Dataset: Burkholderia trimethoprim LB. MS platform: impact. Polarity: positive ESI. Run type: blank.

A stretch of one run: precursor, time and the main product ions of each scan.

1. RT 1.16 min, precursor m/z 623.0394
269.9377   1616 | 331.9560   2945 | 351.9618   3070 | 393.9721   4616 | 413.9765   2367 | 415.9750   2101 | 455.9889   3637 | 475.9927   3505 | 477.9896   5268 | 540.0087   7892 | 558.0158   2033 | 623.0319   9999

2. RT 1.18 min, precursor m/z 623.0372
269.9401   1522 | 289.9433   1257 | 331.9554   2020 | 351.9597   1890 | 393.9730   3475 | 413.9775   2128 | 415.9751   2072 | 455.9887   2935 | 475.9959   1956 | 477.9904   4337 | 540.0074   8187 | 558.0188   3348 | 623.0328   9999

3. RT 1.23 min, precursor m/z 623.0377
269.9380   1242 | 289.9448   1466 | 291.9395   1080 | 331.9550   2511 | 351.9605   1195 | 353.9554   1553 | 393.9721   3706 | 413.9768   1753 | 415.9725   2126 | 455.9883   3101 | 475.9944   3504 | 477.9901   4357 | 540.0076   9279 | 558.0157   2386 | 623.0336   9999

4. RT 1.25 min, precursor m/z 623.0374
289.9460   1685 | 331.9566   2707 | 351.9620   2446 | 393.9713   3221 | 413.9773   2598 | 415.9735   1766 | 455.9893   2609 | 457.9838   1390 | 475.9968   2538 | 477.9916   3596 | 540.0068   8501 | 558.0160   2222 | 623.0321   9999

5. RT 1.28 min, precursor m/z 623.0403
269.9387   1514 | 289.9449   1236 | 331.9538   2154 | 351.9590   1878 | 393.9731   2573 | 413.9760   2337 | 455.9881   2899 | 475.9971   2761 | 477.9883   4225 | 540.0070   7076 | 558.0196   2797 | 623.0316   9999

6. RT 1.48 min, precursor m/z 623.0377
331.9551   2606 | 393.9744   3279 | 413.9808   2316 | 415.9728   1761 | 455.9906   2839 | 475.9968   3268 | 477.9911   3668 | 540.0082   9999 | 558.0152   2219 | 623.0319   9075

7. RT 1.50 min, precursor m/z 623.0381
269.9383   2510 | 331.9568   3600 | 393.9716   3856 | 413.9775   3538 | 415.9733   2781 | 455.9892   3621 | 475.9959   3946 | 477.9908   6835 | 540.0045   9999 | 558.0180   3794 | 623.0326   9633

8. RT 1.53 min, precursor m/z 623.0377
289.9453   1697 | 331.9549   1947 | 351.9628   1672 | 393.9733   5613 | 413.9760   2031 | 415.9747   2149 | 455.9858   4358 | 475.9958   3304 | 477.9913   4012 | 540.0073   7828 | 558.0165   3169 | 623.0322   9999

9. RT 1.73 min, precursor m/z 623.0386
393.9719   3283 | 413.9796   2387 | 477.9880   2891 | 540.0057   9004 | 558.0218   3195 | 623.0307   9999

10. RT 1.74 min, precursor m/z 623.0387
393.9715   4715 | 413.9771   3666 | 455.9875   4318 | 477.9895   5545 | 540.0043   9999 | 623.0308   9710

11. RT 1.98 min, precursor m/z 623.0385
331.9551   3896 | 393.9742   4927 | 413.9769   3626 | 475.9953   4144 | 477.9932   5173 | 540.0063   9338 | 623.0319   9999

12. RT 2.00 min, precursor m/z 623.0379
331.9548   3814 | 393.9731   5511 | 475.9946   3994 | 477.9921   4079 | 540.0066   8777 | 623.0341   9999

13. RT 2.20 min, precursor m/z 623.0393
331.9553   2793 | 393.9720   4654 | 455.9868   3177 | 475.9951   4377 | 477.9883   5349 | 540.0077   9999 | 623.0327   9623

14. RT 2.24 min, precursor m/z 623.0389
331.9543   4796 | 393.9695   4461 | 415.9753   4080 | 475.9955   4242 | 477.9909   4491 | 540.0049   9403 | 623.0316   9999

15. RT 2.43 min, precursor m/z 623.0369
393.9707   5151 | 413.9786   2694 | 475.9933   4394 | 477.9922   4852 | 540.0051   9254 | 623.0315   9999

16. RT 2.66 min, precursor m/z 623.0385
331.9538   3154 | 393.9674   4532 | 455.9902   2451 | 475.9967   3138 | 477.9883   5573 | 540.0035   7024 | 558.0158   3437 | 623.0301   9999

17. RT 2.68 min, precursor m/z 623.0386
393.9722   3920 | 540.0076   8079 | 623.0303   9999

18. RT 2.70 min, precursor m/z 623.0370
331.9561   2871 | 351.9597   2722 | 393.9730   4692 | 475.9957   3896 | 477.9905   4724 | 540.0038   9999 | 558.0167   3922 | 623.0313   8616

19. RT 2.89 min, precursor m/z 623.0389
393.9715   6102 | 455.9846   4100 | 477.9894   5203 | 540.0044   9891 | 623.0313   9999

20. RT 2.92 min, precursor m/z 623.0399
393.9687   4434 | 413.9796   2426 | 477.9932   4208 | 540.0067   8450 | 623.0322   9999

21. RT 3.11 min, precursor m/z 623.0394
393.9691   2653 | 455.9877   3433 | 477.9904   4587 | 540.0052   8522 | 623.0314   9999

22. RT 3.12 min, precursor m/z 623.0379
475.9948   2711 | 477.9933   6535 | 540.0073   9999 | 623.0319   8880

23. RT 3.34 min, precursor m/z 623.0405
455.9875   4216 | 475.9941   3851 | 540.0057   9198 | 558.0181   4516 | 623.0345   9999

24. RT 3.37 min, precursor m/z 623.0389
331.9555   3090 | 393.9700   4253 | 475.9937   3975 | 540.0064   9631 | 623.0318   9999

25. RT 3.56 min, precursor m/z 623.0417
393.9734   3443 | 477.9867   3295 | 540.0043   7924 | 623.0325   9999

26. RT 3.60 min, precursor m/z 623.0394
477.9858   3331 | 540.0065   6558 | 558.0145   3175 | 623.0342   9999

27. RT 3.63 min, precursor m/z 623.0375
393.9737   4195 | 413.9785   3031 | 415.9716   3037 | 455.9876   4144 | 475.9980   3417 | 477.9920   4308 | 540.0064   9999 | 558.0163   3055 | 623.0333   9036

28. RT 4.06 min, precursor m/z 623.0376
393.9727   3949 | 477.9901   4018 | 540.0070   9296 | 623.0291   9999

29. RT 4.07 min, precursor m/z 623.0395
331.9548   2844 | 393.9693   3877 | 413.9746   2608 | 477.9882   3946 | 540.0073   6401 | 623.0311   9999

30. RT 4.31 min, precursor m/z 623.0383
331.9579   3917 | 393.9705   3798 | 413.9774   3215 | 477.9914   5122 | 540.0057   8355 | 558.0159   3476 | 623.0333   9999

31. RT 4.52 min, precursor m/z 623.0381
393.9696   4257 | 455.9892   4205 | 477.9921   4380 | 540.0056   9999 | 558.0198   3113

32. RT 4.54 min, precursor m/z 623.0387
393.9717   3158 | 475.9948   4091 | 477.9911   3883 | 540.0078   7253 | 623.0322   9999

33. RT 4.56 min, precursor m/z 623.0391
393.9737   3270 | 477.9909   3859 | 540.0066   7251 | 558.0167   3276 | 623.0311   9999

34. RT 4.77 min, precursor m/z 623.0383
413.9763   2294 | 455.9884   3624 | 477.9892   2942 | 540.0038   8932 | 558.0166   3226 | 623.0323   9999

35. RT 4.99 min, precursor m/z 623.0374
393.9747   4176 | 415.9739   3225 | 475.9951   2767 | 477.9918   5232 | 540.0068   7724 | 623.0321   9999

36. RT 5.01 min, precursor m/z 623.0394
393.9721   4665 | 455.9913   3091 | 475.9917   2892 | 540.0060   8115 | 558.0182   3492 | 623.0321   9999

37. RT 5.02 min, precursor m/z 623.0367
393.9710   3617 | 413.9800   2545 | 475.9914   3863 | 477.9904   4041 | 540.0076   8700 | 558.0179   3016 | 623.0306   9999

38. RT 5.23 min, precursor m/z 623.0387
393.9712   2783 | 477.9882   3214 | 540.0082   7331 | 623.0314   9999

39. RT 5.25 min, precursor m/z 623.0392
331.9565   2678 | 393.9733   3998 | 475.9977   4771 | 477.9899   4955 | 540.0085   8503 | 623.0316   9999

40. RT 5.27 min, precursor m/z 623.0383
289.9464   3246 | 393.9724   5082 | 413.9776   4338 | 455.9900   3544 | 477.9903   5773 | 540.0045   9007 | 623.0340   9999

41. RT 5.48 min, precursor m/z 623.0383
331.9539   3965 | 393.9705   4541 | 455.9900   3711 | 475.9940   3270 | 477.9920   4872 | 540.0066   8600 | 558.0151   3815 | 623.0311   9999

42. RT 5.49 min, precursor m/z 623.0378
125.9929   2699 | 269.9385   2590 | 289.9465   3054 | 331.9565   3365 | 351.9605   3129 | 393.9743   5719 | 415.9729   3761 | 455.9896   5043 | 475.9969   4178 | 477.9879   4973 | 540.0070   9552 | 623.0320   9999

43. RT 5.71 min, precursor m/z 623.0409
331.9552   4899 | 351.9609   3547 | 393.9688   4645 | 413.9798   2944 | 415.9741   3578 | 455.9900   4750 | 475.9929   4004 | 477.9903   6959 | 540.0075   9999

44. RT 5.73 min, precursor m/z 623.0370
331.9550   3603 | 393.9737   2880 | 413.9808   2166 | 455.9873   2161 | 475.9938   3036 | 477.9929   3439 | 540.0082   7408 | 558.0194   3725 | 623.0316   9999

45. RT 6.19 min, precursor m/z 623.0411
125.9939   1503 | 269.9387   1175 | 274.9359   1400 | 287.9484   1343 | 289.9453   2002 | 291.9385   1392 | 311.9482   1485 | 329.9585   1263 | 331.9544   3503 | 333.9514   1478 | 351.9626   1633 | 353.9548   1665 | 393.9718   5971 | 413.9767   3749 | 415.9755   2944 | 455.9893   4436 | 457.9825   1261 | 475.9938   4199 | 477.9884   6526 | 540.0062   9999 | 541.0086   1754 | 558.0178   4649

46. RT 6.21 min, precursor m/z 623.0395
331.9546   2752 | 393.9729   2744 | 413.9764   3236 | 475.9943   3644 | 477.9906   4420 | 540.0056   7454 | 558.0182   3375 | 623.0312   9999

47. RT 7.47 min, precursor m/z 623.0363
89.0614   2254 | 124.0823   1597 | 125.9939   1171 | 133.0879   3113 | 177.1145   2049 | 221.1413   1242 | 269.9380   1895 | 289.9445   1789 | 291.9397   1550 | 311.9482   1176 | 331.9542   3293 | 351.9606   1812 | 393.9723   4910 | 413.9772   3059 | 415.9738   3439 | 455.9880   3989 | 475.9929   3345 | 477.9883   4450 | 540.0059   9999 | 541.0095   1383 | 558.0160   3673 | 623.0302   9621
